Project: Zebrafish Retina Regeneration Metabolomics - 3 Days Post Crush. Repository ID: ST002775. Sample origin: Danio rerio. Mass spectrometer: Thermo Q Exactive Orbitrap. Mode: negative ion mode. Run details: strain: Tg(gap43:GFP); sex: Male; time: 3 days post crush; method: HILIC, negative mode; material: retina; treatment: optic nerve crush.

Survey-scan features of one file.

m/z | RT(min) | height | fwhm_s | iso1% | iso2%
193.034 | 1.23 | 2.4e5 | 9 | - | -
240.994 | 1.23 | 2.1e5 | 7 | - | -
106.077 | 1.23 | 2.0e5 | 13 | - | -
137.079 | 1.23 | 1.8e5 | 14 | - | -
236.981 | 1.23 | 1.7e5 | 20 | - | -
112.998 | 1.23 | 1.6e5 | 14 | - | -
102.019 | 1.23 | 1.4e5 | 12 | - | -
273.020 | 1.23 | 1.3e5 | 13 | - | -
195.031 | 1.23 | 1.2e5 | 5 | - | -
96.959 | 1.23 | 9.9e4 | 4 | - | -
145.036 | 1.23 | 9.6e4 | 15 | - | -
353.119 | 1.23 | 8.9e4 | 7 | - | -
173.045 | 1.23 | 8.5e4 | 6 | - | -
214.145 | 1.23 | 8.0e4 | 15 | - | -
201.957 | 1.25 | 1.2e6 | 25 | 6 | -
114.948 | 1.25 | 1.1e6 | 18 | - | -
113.023 | 1.25 | 9.1e5 | 29 | - | -
99.925 | 1.25 | 8.2e5 | 15 | - | -
213.015 | 1.25 | 4.5e5 | 24 | - | -
238.997 | 1.25 | 4.0e5 | 17 | - | -
168.978 | 1.25 | 1.5e5 | 8 | - | -
277.185 | 1.25 | 1.3e5 | 38 | - | -
393.229 | 1.25 | 9.5e4 | 21 | - | -
223.997 | 1.25 | 9.1e4 | 20 | - | -
305.216 | 1.25 | 8.7e4 | 27 | - | -
152.883 | 1.25 | 8.3e4 | 12 | - | -
187.013 | 1.25 | 7.8e4 | 9 | - | -
197.045 | 1.25 | 6.8e4 | 7 | - | -
171.976 | 1.27 | 8.1e5 | 15 | - | -
183.006 | 1.27 | 6.8e5 | 13 | - | -
71.013 | 1.27 | 5.1e5 | 9 | - | -
272.083 | 1.27 | 3.1e5 | 13 | - | -
223.002 | 1.27 | 2.4e5 | 17 | - | -
250.101 | 1.27 | 1.0e5 | 12 | - | -
222.983 | 1.27 | 9.2e4 | 20 | - | -
161.942 | 1.27 | 8.6e4 | 4 | - | -
146.996 | 1.27 | 8.2e4 | 14 | - | -
355.099 | 1.27 | 7.7e4 | 7 | - | -
141.018 | 1.28 | 1.4e6 | 14 | 6 | -
119.034 | 1.28 | 1.3e6 | 4 | - | -
116.931 | 1.28 | 3.0e5 | 4 | - | -
158.943 | 1.28 | 2.5e5 | 12 | - | -
345.982 | 1.28 | 1.1e5 | 5 | - | -
139.003 | 1.28 | 8.2e4 | 28 | - | -
229.039 | 1.28 | 7.3e4 | 13 | - | -
144.020 | 1.28 | 7.2e4 | 26 | - | -
290.978 | 1.28 | 7.1e4 | 15 | - | -
126.952 | 1.28 | 7.1e4 | 13 | - | -
129.018 | 1.30 | 1.2e6 | 7 | 7 | -
253.936 | 1.30 | 3.0e5 | 15 | - | -
185.003 | 1.30 | 2.4e5 | 18 | - | -
193.023 | 1.30 | 1.9e5 | 17 | - | -
368.122 | 1.30 | 1.6e5 | 10 | - | -
199.963 | 1.30 | 8.0e4 | 20 | - | -
254.962 | 1.30 | 7.8e4 | 8 | - | -
293.055 | 1.30 | 6.9e4 | 15 | - | -
339.201 | 1.30 | 6.8e4 | 10 | - | -
201.004 | 1.32 | 6.2e5 | 30 | - | -
112.051 | 1.32 | 5.7e5 | 8 | - | -
112.016 | 1.32 | 4.5e5 | 8 | - | -
132.923 | 1.32 | 4.2e5 | 19 | - | -
101.023 | 1.32 | 3.4e5 | 8 | - | -
114.029 | 1.32 | 3.3e5 | 14 | - | -
114.008 | 1.32 | 3.2e5 | 8 | - | -
173.973 | 1.32 | 2.6e5 | 15 | - | -
127.003 | 1.32 | 1.2e5 | 6 | - | -
240.871 | 1.32 | 1.2e5 | 28 | - | -
141.936 | 1.32 | 1.1e5 | 41 | - | -
238.870 | 1.32 | 1.0e5 | 5 | - | -
87.714 | 1.32 | 9.6e4 | 13 | - | -
447.170 | 1.32 | 9.4e4 | 8 | - | -
224.999 | 1.32 | 8.6e4 | 12 | - | -
789.428 | 1.32 | 7.8e4 | 9 | - | -
108.901 | 1.32 | 7.6e4 | 14 | - | -
257.984 | 1.32 | 7.5e4 | 22 | - | -
278.024 | 1.32 | 7.4e4 | 9 | - | -
248.027 | 1.34 | 7.1e5 | 16 | 9 | 11
149.993 | 1.34 | 7.1e5 | 15 | - | -
114.022 | 1.34 | 4.3e5 | 18 | - | -
196.025 | 1.34 | 2.6e5 | 25 | - | -
135.080 | 1.34 | 1.6e5 | 8 | - | -
133.923 | 1.34 | 8.5e4 | 10 | - | -
100.932 | 1.34 | 7.6e4 | 22 | - | -
78.918 | 1.35 | 3.9e5 | 4 | - | -
151.990 | 1.35 | 3.0e5 | 14 | - | -
342.999 | 1.35 | 2.4e5 | 14 | - | -
221.155 | 1.35 | 8.8e4 | 10 | - | -
218.970 | 1.35 | 8.6e4 | 23 | - | -
309.171 | 1.35 | 7.9e4 | 9 | - | -
287.984 | 1.35 | 6.6e4 | 7 | - | -
196.020 | 1.37 | 1.3e6 | 12 | 10 | 6
99.925 | 1.37 | 8.0e5 | 7 | - | -
147.029 | 1.37 | 5.3e5 | 13 | - | -
150.019 | 1.37 | 3.5e5 | 18 | - | -
242.050 | 1.37 | 2.9e5 | 17 | - | -
167.054 | 1.37 | 2.6e5 | 21 | - | -
229.042 | 1.37 | 2.0e5 | 16 | - | -
210.061 | 1.37 | 1.9e5 | 27 | - | -
197.082 | 1.37 | 1.8e5 | 14 | - | -
130.011 | 1.37 | 1.6e5 | 21 | - | -
198.995 | 1.37 | 1.6e5 | 15 | - | -
232.046 | 1.37 | 1.1e5 | 4 | - | -
124.003 | 1.37 | 1.0e5 | 42 | - | -
87.710 | 1.37 | 9.0e4 | 21 | - | -
162.893 | 1.37 | 9.0e4 | 114 | - | -
262.055 | 1.37 | 8.4e4 | 17 | - | -
789.390 | 1.37 | 8.0e4 | 10 | - | -
328.169 | 1.37 | 7.7e4 | 20 | - | -
115.017 | 1.39 | 1.0e6 | 14 | - | -
78.985 | 1.39 | 6.3e5 | 3 | - | -
183.006 | 1.39 | 4.9e5 | 6 | - | -
154.009 | 1.39 | 3.2e5 | 16 | - | -
266.999 | 1.39 | 2.5e5 | 14 | - | -
135.970 | 1.39 | 2.0e5 | 23 | - | -
234.907 | 1.39 | 1.7e5 | 25 | - | -
250.027 | 1.39 | 1.4e5 | 13 | - | -
282.977 | 1.39 | 1.0e5 | 13 | - | -
202.028 | 1.39 | 1.0e5 | 9 | - | -
135.081 | 1.41 | 3.7e5 | 7 | - | -
111.021 | 1.41 | 3.2e5 | 16 | - | -
85.028 | 1.41 | 2.8e5 | 14 | - | -
213.943 | 1.41 | 2.1e5 | 15 | - | -
187.024 | 1.41 | 1.6e5 | 17 | - | -
322.017 | 1.41 | 1.2e5 | 7 | - | -
289.980 | 1.41 | 1.1e5 | 12 | - | -
222.077 | 1.41 | 1.0e5 | 17 | - | -
265.947 | 1.41 | 9.2e4 | 26 | - | -
221.016 | 1.41 | 8.3e4 | 14 | - | -
177.913 | 1.41 | 7.8e4 | 29 | - | -
146.053 | 1.41 | 7.5e4 | 6 | - | -
122.024 | 1.41 | 7.3e4 | 39 | - | -
270.026 | 1.41 | 7.0e4 | 9 | - | -
186.103 | 1.42 | 6.3e5 | 7 | - | -
136.107 | 1.42 | 4.0e5 | 19 | - | -
179.071 | 1.42 | 2.9e5 | 15 | - | -
178.815 | 1.42 | 1.6e5 | 4 | - | -
202.958 | 1.42 | 1.3e5 | 26 | - | -
144.020 | 1.42 | 1.1e5 | 80 | - | -
112.954 | 1.42 | 1.1e5 | 18 | - | -
185.012 | 1.42 | 1.0e5 | 7 | - | -
112.987 | 1.42 | 9.9e4 | 86 | - | -
150.887 | 1.42 | 8.4e4 | 64 | - | -
99.923 | 1.42 | 7.7e4 | 24 | - | -
87.002 | 1.42 | 7.3e4 | 60 | - | -
182.988 | 1.44 | 8.0e5 | 5 | - | -
165.030 | 1.44 | 1.3e5 | 44 | - | -
113.009 | 1.44 | 1.2e5 | 7 | - | -
789.375 | 1.44 | 1.1e5 | 16 | - | -
143.034 | 1.44 | 1.1e5 | 18 | - | -
138.055 | 1.44 | 8.1e4 | 21 | - | -
181.842 | 1.46 | 6.8e5 | 4 | - | -
179.844 | 1.46 | 6.2e5 | 4 | - | -
217.923 | 1.46 | 4.4e5 | 15 | - | -
314.973 | 1.46 | 1.8e5 | 15 | - | -
298.960 | 1.46 | 1.8e5 | 14 | - | -
192.944 | 1.46 | 1.5e5 | 15 | - | -
212.078 | 1.46 | 1.0e5 | 15 | - | -
169.123 | 1.46 | 9.0e4 | 158 | - | -
280.931 | 1.46 | 8.7e4 | 9 | - | -
199.134 | 1.46 | 8.2e4 | 75 | - | -
87.706 | 1.46 | 7.8e4 | 5 | - | -
159.893 | 1.46 | 7.0e4 | 7 | - | -
162.840 | 1.48 | 1.4e6 | 4 | - | -
193.943 | 1.48 | 1.1e6 | 8 | - | -
129.018 | 1.48 | 1.1e6 | 7 | 7 | -
298.941 | 1.48 | 8.8e5 | 14 | 8 | 100
179.867 | 1.48 | 6.3e5 | 4 | - | -
284.945 | 1.48 | 2.4e5 | 8 | - | -
268.950 | 1.48 | 2.2e5 | 17 | - | -
323.008 | 1.48 | 1.8e5 | 10 | - | -
316.971 | 1.48 | 1.7e5 | 12 | - | -
296.962 | 1.48 | 1.6e5 | 15 | - | -
190.946 | 1.48 | 1.5e5 | 10 | - | -
307.991 | 1.48 | 1.0e5 | 27 | - | -
378.729 | 1.48 | 9.4e4 | 8 | - | -
195.941 | 1.49 | 1.1e6 | 12 | 7 | -
264.936 | 1.49 | 9.3e5 | 15 | 8 | 95
215.926 | 1.49 | 3.9e5 | 15 | - | -
282.751 | 1.49 | 3.3e5 | 16 | - | -
282.947 | 1.49 | 2.1e5 | 15 | - | -
321.010 | 1.49 | 1.7e5 | 10 | - | -
200.797 | 1.49 | 1.5e5 | 13 | - | -
282.736 | 1.49 | 1.1e5 | 15 | - | -
243.766 | 1.49 | 1.0e5 | 8 | - | -
376.731 | 1.49 | 9.0e4 | 8 | - | -
299.955 | 1.49 | 7.8e4 | 10 | - | -
205.901 | 1.51 | 7.5e5 | 14 | - | -
175.871 | 1.51 | 7.3e5 | 10 | - | -
226.956 | 1.51 | 7.0e5 | 10 | - | -
178.847 | 1.51 | 5.2e5 | 19 | - | -
136.891 | 1.51 | 5.1e5 | 9 | - | -
80.917 | 1.51 | 3.8e5 | 9 | - | -
244.932 | 1.51 | 3.0e5 | 9 | - | -
242.934 | 1.51 | 2.6e5 | 9 | - | -
284.734 | 1.51 | 2.5e5 | 13 | - | -
375.101 | 1.51 | 2.5e5 | 23 | - | -
266.952 | 1.51 | 2.1e5 | 17 | - | -
280.753 | 1.51 | 1.9e5 | 15 | - | -
245.977 | 1.51 | 1.6e5 | 10 | - | -
281.776 | 1.51 | 1.4e5 | 8 | - | -
